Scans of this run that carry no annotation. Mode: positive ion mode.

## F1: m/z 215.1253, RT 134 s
{"mz": [56.9655, 57.0706, 67.0549, 69.0704, 70.0656, 71.0497, 72.0814, 81.0340, 81.0703, 84.0812, 84.9603, 88.0760, 91.0548, 95.0858, 105.0701, 126.0915, 128.0708, 157.0260, 192.9482, 193.9483, 198.1126, 215.1251], "intensity": [4.1, 2.3, 3.5, 3.8, 4.6, 2.3, 4.1, 2.5, 2.7, 2.2, 3.1, 2.2, 2.8, 4.8, 2.5, 2.6, 2.2, 5.3, 3.6, 2.8, 3.6, 100.0]}

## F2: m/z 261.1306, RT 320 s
{"mz": [55.0551, 57.0706, 58.0658, 67.0549, 79.0548, 81.0702, 84.9140, 91.0547, 93.0703, 95.0859, 105.0703, 107.0858, 109.1019, 110.0717, 124.0868, 136.0869, 148.0871, 161.0971, 177.1128, 191.9233, 259.1127, 261.1300], "intensity": [3.1, 5.9, 5.9, 4.5, 3.5, 5.7, 2.5, 2.7, 3.3, 5.5, 5.7, 2.7, 3.1, 2.4, 3.3, 3.5, 2.5, 3.1, 3.0, 2.4, 3.3, 100.0]}

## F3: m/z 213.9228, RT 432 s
{"mz": [55.0549, 55.9351, 56.9655, 57.0706, 67.0548, 69.0705, 70.0657, 72.0814, 81.0704, 84.9602, 88.0762, 93.0703, 95.0860, 113.9636, 114.0665, 183.9119, 188.9244, 193.9294, 201.9229, 212.1037, 212.1278, 213.9226], "intensity": [41.2, 100.0, 44.4, 39.4, 69.8, 59.5, 58.9, 43.9, 62.9, 88.0, 70.9, 47.0, 94.1, 38.7, 47.5, 56.7, 62.6, 46.4, 49.8, 55.8, 41.3, 80.2]}

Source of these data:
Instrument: Q Exactive Plus
Method: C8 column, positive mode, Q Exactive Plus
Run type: pooled QC
Dataset: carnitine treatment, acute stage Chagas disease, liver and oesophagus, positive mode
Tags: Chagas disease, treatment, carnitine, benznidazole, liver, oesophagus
